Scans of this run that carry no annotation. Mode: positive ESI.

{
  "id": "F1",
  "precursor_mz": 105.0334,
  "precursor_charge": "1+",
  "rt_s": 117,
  "mz": [77.036, 105.031, 103.052, 91.055, 79.053, 78.039, 51.022, 66.029, 68.056, 74.014, 60.078, 80.049],
  "I": [100, 69, 34, 30, 17, 14, 13, 10, 10, 9, 4, 3]
}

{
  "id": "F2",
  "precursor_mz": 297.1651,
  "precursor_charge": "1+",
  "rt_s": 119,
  "mz": [81.030, 109.099, 120.079, 183.093, 175.079, 195.101, 161.128, 207.094, 212.978, 224.012, 229.116, 82.010, 133.060, 189.064, 101.018, 128.984, 173.973],
  "I": [100, 53, 40, 34, 28, 28, 27, 24, 18, 18, 18, 18, 15, 14, 12, 10, 4]
}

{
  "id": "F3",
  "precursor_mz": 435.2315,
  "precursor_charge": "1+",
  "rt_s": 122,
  "mz": [435.231, 140.062, 321.111, 218.944, 354.050, 155.001, 283.974, 304.015, 134.097, 124.042, 323.146, 303.115, 355.119, 350.997, 97.017, 417.191, 380.153],
  "I": [100, 6, 2, 1, 1, 1, 1, 1, 1, 1, 1, 1, 1, 1, 1, 1, 1]
}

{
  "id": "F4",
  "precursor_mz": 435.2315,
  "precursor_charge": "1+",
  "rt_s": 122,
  "mz": [435.232, 140.061, 274.185, 62.975, 57.064, 288.145, 121.056, 128.104, 86.090, 84.040, 124.933, 292.187, 58.059, 229.083, 137.055, 157.052, 199.119, 220.077],
  "I": [100, 73, 16, 16, 15, 13, 11, 11, 11, 11, 9, 8, 8, 8, 8, 7, 7, 7]
}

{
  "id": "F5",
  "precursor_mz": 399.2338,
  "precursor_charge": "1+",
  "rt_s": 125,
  "mz": [383.215, 384.219, 186.005, 384.184],
  "I": [100, 73, 38, 29]
}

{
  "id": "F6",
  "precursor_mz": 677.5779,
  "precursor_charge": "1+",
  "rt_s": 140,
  "mz": [677.585, 115.086, 377.315, 395.326, 70.063, 116.073, 396.326, 397.349, 133.091, 659.558, 262.242, 660.602, 378.316, 413.341, 333.332, 159.078, 660.567, 67.058],
  "I": [100, 31, 30, 15, 10, 7, 5, 5, 5, 3, 3, 3, 3, 3, 3, 3, 3, 3]
}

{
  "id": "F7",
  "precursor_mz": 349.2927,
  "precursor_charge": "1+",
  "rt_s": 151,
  "mz": [195.118, 349.290, 89.057, 133.087, 177.111, 71.081, 85.097, 57.066, 199.200, 90.057, 279.995, 151.086, 133.111],
  "I": [100, 96, 86, 80, 32, 30, 27, 23, 15, 10, 7, 4, 2]
}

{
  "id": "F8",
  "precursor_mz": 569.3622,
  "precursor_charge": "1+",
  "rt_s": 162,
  "mz": [569.367, 326.201, 89.060, 399.241, 364.203, 271.258, 253.177, 424.310, 233.158, 353.227, 385.217, 409.248, 325.206, 222.072, 297.166, 177.109, 267.154, 437.278],
  "I": [100, 6, 6, 5, 4, 4, 4, 4, 3, 3, 3, 3, 3, 3, 3, 3, 2, 2]
}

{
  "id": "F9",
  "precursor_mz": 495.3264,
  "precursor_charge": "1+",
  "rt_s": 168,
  "mz": [495.329, 479.394, 95.084, 72.085, 480.409, 177.109, 381.257, 197.085, 325.191, 363.240, 335.213, 297.184, 183.095, 493.103],
  "I": [100, 11, 10, 7, 6, 6, 6, 5, 5, 4, 4, 3, 2, 1]
}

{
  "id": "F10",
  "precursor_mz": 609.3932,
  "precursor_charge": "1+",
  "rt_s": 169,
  "mz": [609.398, 565.562, 169.040, 486.225, 381.231, 439.253, 606.365, 481.365, 370.348, 368.146],
  "I": [100, 2, 1, 1, 1, 1, 1, 1, 1, 1]
}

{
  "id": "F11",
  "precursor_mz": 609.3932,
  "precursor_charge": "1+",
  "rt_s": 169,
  "mz": [609.396, 566.582, 393.254, 293.202, 211.089, 463.339, 365.241, 439.280, 449.297, 193.115, 169.044, 226.178, 440.261, 464.353, 463.367, 565.560, 297.096, 327.343],
  "I": [100, 4, 4, 4, 3, 3, 3, 3, 3, 2, 2, 2, 1, 1, 1, 1, 1, 1]
}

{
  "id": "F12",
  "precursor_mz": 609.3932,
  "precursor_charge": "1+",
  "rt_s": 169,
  "mz": [463.335, 293.204, 609.392, 253.139, 381.220, 310.308, 464.332, 393.267, 552.341, 187.114, 294.211, 379.233, 87.038, 169.049, 297.166, 439.267, 421.273, 282.294],
  "I": [100, 79, 57, 49, 38, 36, 27, 23, 22, 21, 20, 18, 14, 14, 14, 13, 11, 10]
}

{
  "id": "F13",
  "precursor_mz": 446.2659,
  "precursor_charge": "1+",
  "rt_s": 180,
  "mz": [446.270, 390.206, 86.092, 57.067, 391.208, 92.056, 392.211, 372.198, 374.803, 91.058, 282.150, 373.186, 443.949, 391.416, 261.186],
  "I": [100, 67, 21, 21, 17, 14, 13, 11, 10, 9, 5, 4, 4, 2, 2]
}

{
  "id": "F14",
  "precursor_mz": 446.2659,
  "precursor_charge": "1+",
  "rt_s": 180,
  "mz": [390.202, 390.216, 391.216, 92.058, 282.146, 91.055, 181.105, 372.197, 298.149, 283.145, 374.208, 236.132, 210.089, 182.114, 210.109, 111.077, 202.099, 408.452],
  "I": [100, 81, 69, 61, 49, 43, 31, 29, 27, 26, 24, 23, 18, 13, 12, 11, 11, 11]
}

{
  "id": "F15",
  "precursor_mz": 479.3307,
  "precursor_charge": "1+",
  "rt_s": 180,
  "mz": [479.334, 143.106, 351.264, 207.186, 335.215, 267.194, 409.316, 309.211, 239.157, 322.193, 125.093, 463.405],
  "I": [100, 4, 3, 3, 2, 2, 2, 2, 1, 1, 1, 1]
}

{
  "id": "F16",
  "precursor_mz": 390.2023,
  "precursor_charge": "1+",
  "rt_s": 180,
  "mz": [390.205, 181.095, 298.151, 91.054, 375.306, 215.157],
  "I": [100, 23, 17, 14, 8, 8]
}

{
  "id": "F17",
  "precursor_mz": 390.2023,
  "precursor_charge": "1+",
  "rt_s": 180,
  "mz": [282.143, 149.129, 153.969, 57.068, 133.100, 91.053, 222.116, 247.245, 192.098, 335.153, 109.096, 298.139, 163.150, 181.098, 237.153, 254.110, 111.113, 205.156],
  "I": [100, 96, 67, 55, 52, 46, 41, 41, 38, 36, 30, 29, 25, 23, 21, 19, 19, 16]
}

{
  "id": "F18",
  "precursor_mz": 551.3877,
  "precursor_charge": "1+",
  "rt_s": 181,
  "mz": [551.393, 353.226, 271.174, 381.265, 399.304, 391.275, 382.359],
  "I": [100, 5, 3, 3, 1, 1, 1]
}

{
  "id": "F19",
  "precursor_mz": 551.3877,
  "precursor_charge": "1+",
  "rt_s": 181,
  "mz": [551.393, 59.060, 353.240, 391.266, 391.288, 383.201, 237.145, 381.260, 496.276, 133.084, 211.086, 409.301, 285.237, 346.249, 333.258, 363.245, 313.178, 491.377],
  "I": [100, 9, 5, 5, 4, 4, 4, 3, 3, 3, 3, 3, 2, 2, 2, 2, 1, 1]
}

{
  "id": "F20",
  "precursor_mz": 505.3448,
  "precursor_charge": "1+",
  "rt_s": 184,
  "mz": [505.350, 335.219, 364.254, 99.087, 241.150, 247.104, 312.289, 307.180, 363.246, 289.166, 83.084, 435.277, 336.243, 336.226, 402.974, 361.246, 334.834, 151.089],
  "I": [100, 21, 10, 8, 8, 6, 6, 5, 5, 4, 4, 4, 2, 2, 1, 1, 1, 1]
}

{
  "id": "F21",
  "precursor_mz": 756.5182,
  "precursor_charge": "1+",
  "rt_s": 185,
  "mz": [756.526, 132.104, 672.463, 691.477, 707.470, 185.114, 653.431, 689.451, 181.122, 689.482, 671.448, 389.259, 291.196, 479.323, 461.324, 462.356, 465.321, 635.423],
  "I": [100, 9, 5, 4, 4, 3, 3, 3, 3, 3, 3, 3, 2, 2, 2, 2, 2, 2]
}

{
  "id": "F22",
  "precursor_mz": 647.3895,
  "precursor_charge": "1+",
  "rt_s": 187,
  "mz": [647.391, 516.361, 425.387, 241.225, 376.077],
  "I": [100, 3, 3, 1, 1]
}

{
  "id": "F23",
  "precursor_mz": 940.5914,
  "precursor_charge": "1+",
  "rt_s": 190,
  "mz": [940.593, 863.162, 74.095, 557.219, 908.578, 266.115, 789.555, 754.364, 934.626, 895.596, 840.864],
  "I": [100, 33, 29, 18, 14, 8, 6, 5, 5, 4, 2]
}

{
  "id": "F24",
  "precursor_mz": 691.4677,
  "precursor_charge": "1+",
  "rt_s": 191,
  "mz": [691.471, 435.233, 436.239, 453.248, 517.379, 687.037, 436.270, 435.752, 688.125, 689.524, 636.453],
  "I": [100, 23, 5, 4, 3, 1, 1, 1, 1, 1, 1]
}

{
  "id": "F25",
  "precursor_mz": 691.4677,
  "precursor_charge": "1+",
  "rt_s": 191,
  "mz": [691.475, 435.234, 436.234, 203.165, 165.086, 674.570, 453.250, 377.321, 115.084, 315.306, 437.230, 141.061, 87.044, 338.160, 479.330, 395.321, 399.359, 604.781],
  "I": [100, 59, 25, 6, 4, 4, 4, 4, 3, 3, 2, 2, 2, 2, 2, 2, 2, 2]
}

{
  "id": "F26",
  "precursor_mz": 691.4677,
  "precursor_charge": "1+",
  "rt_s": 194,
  "mz": [435.229, 70.063, 87.046, 392.329, 409.345, 89.050, 115.089, 250.185, 436.238, 378.328, 476.357, 425.268, 397.338, 525.351, 325.268, 689.879, 233.168, 453.205],
  "I": [100, 80, 60, 47, 46, 41, 37, 31, 27, 23, 23, 22, 21, 20, 20, 18, 18, 17]
}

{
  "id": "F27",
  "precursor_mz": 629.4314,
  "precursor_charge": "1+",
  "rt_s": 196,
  "mz": [629.438, 573.425, 534.746, 203.106, 319.224, 273.138, 363.247, 627.674, 627.778, 295.102, 627.619, 627.103, 564.622, 626.081],
  "I": [100, 2, 2, 2, 2, 1, 1, 1, 1, 1, 1, 1, 1, 1]
}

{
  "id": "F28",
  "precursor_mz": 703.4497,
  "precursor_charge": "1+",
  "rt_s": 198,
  "mz": [703.456],
  "I": [100]
}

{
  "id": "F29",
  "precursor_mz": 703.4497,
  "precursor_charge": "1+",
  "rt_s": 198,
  "mz": [703.455, 628.219],
  "I": [100, 1]
}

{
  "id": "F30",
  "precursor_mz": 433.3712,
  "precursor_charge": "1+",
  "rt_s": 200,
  "mz": [112.118, 249.045, 59.060],
  "I": [100, 83, 40]
}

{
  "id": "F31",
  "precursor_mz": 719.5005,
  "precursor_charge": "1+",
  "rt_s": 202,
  "mz": [719.509, 435.234, 436.231, 592.058, 716.237, 715.342, 261.718, 717.708, 715.505],
  "I": [100, 14, 3, 2, 2, 2, 1, 1, 1]
}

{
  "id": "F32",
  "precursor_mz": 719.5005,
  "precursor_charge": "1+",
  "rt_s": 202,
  "mz": [719.504, 435.232, 436.230, 101.095, 59.063, 379.192, 436.266, 177.109, 564.361, 425.395, 442.500, 397.274, 351.687, 715.783, 717.075, 437.234, 435.883, 619.756],
  "I": [100, 60, 18, 9, 8, 7, 6, 6, 6, 5, 5, 5, 4, 4, 3, 2, 1, 1]
}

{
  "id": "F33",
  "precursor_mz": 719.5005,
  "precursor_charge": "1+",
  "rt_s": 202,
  "mz": [435.233, 436.234, 59.060, 437.243, 379.162, 87.041, 567.345, 455.315, 453.239, 401.179, 339.188, 435.512, 397.286, 212.158],
  "I": [100, 29, 10, 5, 5, 4, 4, 3, 3, 3, 2, 2, 2, 2]
}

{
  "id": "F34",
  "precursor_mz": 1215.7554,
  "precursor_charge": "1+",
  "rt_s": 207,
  "mz": [1215.766, 281.040, 369.111, 205.786, 1159.682, 221.079, 444.143, 1209.728, 623.498, 295.108, 945.121, 1209.969, 704.780, 661.390, 637.981, 1105.887, 1200.121, 1210.426],
  "I": [100, 5, 4, 3, 3, 3, 2, 1, 1, 1, 1, 1, 1, 1, 1, 1, 1, 1]
}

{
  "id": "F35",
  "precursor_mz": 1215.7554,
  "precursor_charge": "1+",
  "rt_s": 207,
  "mz": [1215.757, 221.083, 87.042, 295.100, 222.091, 370.123, 147.067, 281.048, 369.125, 296.096, 175.131, 207.032, 148.068, 57.032, 73.046, 1084.649, 95.084, 266.985],
  "I": [100, 88, 28, 28, 18, 17, 17, 16, 14, 14, 12, 12, 12, 10, 9, 8, 8, 7]
}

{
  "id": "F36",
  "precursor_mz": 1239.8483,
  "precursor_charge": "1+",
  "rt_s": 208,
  "mz": [1239.863, 955.578, 568.013, 154.081, 561.520, 418.800, 1225.885, 1098.346, 1188.898, 1238.098, 417.298, 1194.347, 956.596, 1194.957, 1233.005, 1234.326, 259.173, 659.523],
  "I": [100, 15, 8, 5, 4, 4, 4, 4, 4, 3, 3, 3, 3, 3, 2, 2, 2, 1]
}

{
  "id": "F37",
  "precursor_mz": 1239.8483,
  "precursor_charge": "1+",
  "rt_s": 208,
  "mz": [1239.848, 81.030, 955.584, 259.178, 956.637, 956.612, 974.593, 132.101, 1098.025, 572.255, 955.613, 1233.208, 956.450, 1104.802, 1227.351, 995.671, 980.381, 390.072],
  "I": [100, 17, 16, 10, 10, 10, 8, 8, 8, 7, 6, 5, 4, 4, 3, 3, 3, 3]
}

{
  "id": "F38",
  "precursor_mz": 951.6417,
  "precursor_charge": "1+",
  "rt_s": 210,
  "mz": [951.650, 695.400, 696.434, 897.010, 714.442, 301.186, 713.432, 694.946, 919.819, 242.004],
  "I": [100, 5, 1, 1, 1, 1, 1, 1, 1, 1]
}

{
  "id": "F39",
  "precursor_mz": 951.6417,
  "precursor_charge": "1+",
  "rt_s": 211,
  "mz": [951.652, 695.406, 696.404, 146.087, 140.065, 115.075, 882.386, 699.418, 175.134, 713.434, 697.410, 57.034, 949.930, 695.593, 813.597, 710.030, 946.918, 99.045],
  "I": [100, 20, 5, 2, 2, 1, 1, 1, 1, 1, 1, 1, 1, 1, 1, 1, 1, 1]
}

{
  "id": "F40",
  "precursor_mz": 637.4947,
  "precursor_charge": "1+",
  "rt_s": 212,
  "mz": [620.779, 619.622, 362.296],
  "I": [100, 93, 39]
}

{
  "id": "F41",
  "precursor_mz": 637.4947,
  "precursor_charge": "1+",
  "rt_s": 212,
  "mz": [637.503, 98.093, 353.347, 147.061, 361.323, 334.031, 269.250, 71.086, 131.054, 393.328, 85.062, 620.615, 619.643, 223.068, 619.608, 284.256, 635.694, 330.848],
  "I": [100, 30, 30, 29, 23, 20, 19, 15, 14, 14, 11, 9, 8, 7, 7, 6, 5, 5]
}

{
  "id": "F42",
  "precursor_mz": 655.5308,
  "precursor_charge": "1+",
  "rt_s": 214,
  "mz": [655.536, 373.280, 352.294],
  "I": [100, 2, 1]
}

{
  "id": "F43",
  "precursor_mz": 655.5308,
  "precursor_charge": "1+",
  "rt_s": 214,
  "mz": [655.537, 373.290, 115.085, 374.297, 197.081, 399.291, 143.015, 400.300, 467.425],
  "I": [100, 2, 2, 1, 1, 1, 1, 1, 1]
}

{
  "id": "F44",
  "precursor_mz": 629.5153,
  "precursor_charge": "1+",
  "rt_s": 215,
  "mz": [629.520, 586.431, 141.063, 346.262, 395.327, 562.306, 530.369, 626.954, 308.309, 374.282, 588.439, 573.488],
  "I": [100, 4, 4, 1, 1, 1, 1, 1, 1, 1, 1, 1]
}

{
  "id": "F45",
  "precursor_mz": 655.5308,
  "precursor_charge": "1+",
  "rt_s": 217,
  "mz": [655.535, 399.294, 373.280, 167.075, 545.025, 341.287, 377.311, 355.296, 622.584, 431.081, 653.188, 453.189, 355.393],
  "I": [100, 3, 3, 1, 1, 1, 1, 1, 1, 1, 1, 1, 1]
}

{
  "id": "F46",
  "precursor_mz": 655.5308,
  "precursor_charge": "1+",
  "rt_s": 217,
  "mz": [655.536, 622.541, 373.275, 377.319, 498.390, 115.088, 71.065, 399.291, 342.297, 355.283, 281.247, 347.242, 520.903, 586.512, 509.453, 214.142, 557.461, 621.529],
  "I": [100, 4, 3, 3, 2, 2, 2, 2, 2, 1, 1, 1, 1, 1, 1, 1, 1, 1]
}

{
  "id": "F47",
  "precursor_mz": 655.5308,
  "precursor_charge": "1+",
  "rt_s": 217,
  "mz": [655.536, 373.282, 374.284, 115.087, 399.296, 359.303, 163.048, 161.063, 89.058, 141.065, 400.304, 59.061, 155.045, 137.065, 375.285, 373.860, 284.280, 57.069],
  "I": [100, 99, 26, 15, 10, 8, 6, 5, 5, 4, 4, 4, 4, 3, 3, 3, 3, 2]
}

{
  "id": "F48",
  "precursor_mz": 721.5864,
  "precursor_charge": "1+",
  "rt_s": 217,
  "mz": [721.590, 59.059, 679.440, 267.273, 485.386, 717.439],
  "I": [100, 4, 2, 1, 1, 1]
}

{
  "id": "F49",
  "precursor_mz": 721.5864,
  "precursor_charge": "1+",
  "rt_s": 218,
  "mz": [721.593, 59.059, 439.282, 700.783, 196.130, 177.113, 684.408, 623.386, 199.205, 679.445, 474.290, 346.121, 583.217, 399.262, 677.138, 188.107, 126.053, 659.518],
  "I": [100, 11, 3, 3, 2, 2, 2, 1, 1, 1, 1, 1, 1, 1, 1, 1, 1, 1]
}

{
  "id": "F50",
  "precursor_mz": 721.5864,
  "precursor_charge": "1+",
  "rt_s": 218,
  "mz": [721.592, 439.291, 87.044, 386.331, 555.261, 177.063, 395.318, 669.327, 437.325, 71.083, 91.057, 442.310, 117.073, 186.053, 71.051, 669.569, 449.318, 397.087],
  "I": [100, 9, 8, 6, 4, 4, 3, 3, 3, 3, 3, 3, 3, 2, 2, 2, 2, 2]
}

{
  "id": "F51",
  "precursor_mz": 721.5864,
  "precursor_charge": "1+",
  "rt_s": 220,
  "mz": [721.594, 74.094, 397.263, 623.608, 503.105, 719.638, 127.147, 718.498, 438.211, 718.180],
  "I": [100, 1, 1, 1, 1, 1, 1, 1, 1, 1]
}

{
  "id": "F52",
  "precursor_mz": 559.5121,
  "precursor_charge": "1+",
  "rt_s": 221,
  "mz": [559.518, 534.290],
  "I": [100, 1]
}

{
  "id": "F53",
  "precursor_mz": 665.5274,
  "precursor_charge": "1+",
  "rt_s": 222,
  "mz": [665.531, 609.397, 553.332, 498.270, 351.288, 553.358, 610.398, 608.400, 554.332, 496.263, 99.085, 552.348, 443.015, 497.263, 551.332, 496.289, 555.339, 662.074],
  "I": [100, 8, 6, 4, 3, 3, 3, 2, 2, 2, 2, 2, 1, 1, 1, 1, 1, 1]
}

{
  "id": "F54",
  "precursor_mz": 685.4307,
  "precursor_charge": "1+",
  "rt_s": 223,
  "mz": [685.438, 685.571],
  "I": [100, 1]
}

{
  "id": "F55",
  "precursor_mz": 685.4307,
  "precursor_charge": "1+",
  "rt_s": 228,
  "mz": [685.434, 497.305],
  "I": [100, 1]
}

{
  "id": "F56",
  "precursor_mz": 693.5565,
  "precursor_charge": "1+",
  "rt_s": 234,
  "mz": [693.563, 378.335, 575.577, 690.605, 541.633],
  "I": [100, 1, 1, 1, 1]
}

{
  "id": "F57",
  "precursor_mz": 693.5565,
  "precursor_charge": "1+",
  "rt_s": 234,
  "mz": [693.564, 87.042, 397.269, 425.421, 422.964, 450.456, 378.313, 385.008],
  "I": [100, 2, 1, 1, 1, 1, 1, 1]
}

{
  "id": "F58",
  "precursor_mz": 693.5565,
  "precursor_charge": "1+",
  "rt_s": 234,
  "mz": [693.564, 311.295, 413.270, 203.039, 439.298, 378.288, 281.059, 363.161, 312.292, 201.066, 70.064, 259.100, 413.735, 411.272, 660.539, 639.396, 549.871, 215.049],
  "I": [100, 10, 6, 5, 4, 4, 2, 2, 2, 2, 2, 1, 1, 1, 1, 1, 1, 1]
}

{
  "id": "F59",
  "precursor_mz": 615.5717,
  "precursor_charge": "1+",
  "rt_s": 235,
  "mz": [615.580, 323.176, 613.363, 613.033, 599.426, 612.906, 421.266, 311.303, 613.564, 461.984, 613.804],
  "I": [100, 2, 2, 1, 1, 1, 1, 1, 1, 1, 1]
}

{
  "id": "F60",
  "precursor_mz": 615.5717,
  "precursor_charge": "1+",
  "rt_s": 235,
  "mz": [615.579, 87.042, 242.286, 377.254, 376.277, 467.316, 229.006, 310.300, 467.224, 613.624, 463.396, 59.048, 379.289, 311.284, 399.747, 612.870, 89.066, 599.454],
  "I": [100, 5, 5, 3, 3, 2, 2, 2, 2, 1, 1, 1, 1, 1, 1, 1, 1, 1]
}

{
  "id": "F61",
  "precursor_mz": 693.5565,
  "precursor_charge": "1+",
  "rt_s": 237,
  "mz": [693.563, 59.059, 525.889, 102.123, 439.195],
  "I": [100, 2, 1, 1, 1]
}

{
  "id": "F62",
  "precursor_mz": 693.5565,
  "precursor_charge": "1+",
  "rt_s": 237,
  "mz": [693.564, 159.073, 117.072, 71.069, 95.080, 424.367, 565.558, 102.125, 87.042, 438.326, 378.212, 377.312, 412.321, 634.352, 379.336, 680.537, 399.359, 245.134],
  "I": [100, 6, 4, 3, 3, 3, 2, 2, 1, 1, 1, 1, 1, 1, 1, 1, 1, 1]
}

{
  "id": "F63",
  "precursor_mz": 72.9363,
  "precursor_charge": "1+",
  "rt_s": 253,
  "mz": [72.936, 51.023, 55.934, 56.943, 61.514],
  "I": [100, 39, 37, 10, 8]
}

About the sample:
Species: Antarctic bacteria
Instrument: Agilent QTOF
Treatment: untreated control
Medium: CGA
Data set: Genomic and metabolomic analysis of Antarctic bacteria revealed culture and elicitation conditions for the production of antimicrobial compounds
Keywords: Metabolome, Antarctic, Bacteria
Accession: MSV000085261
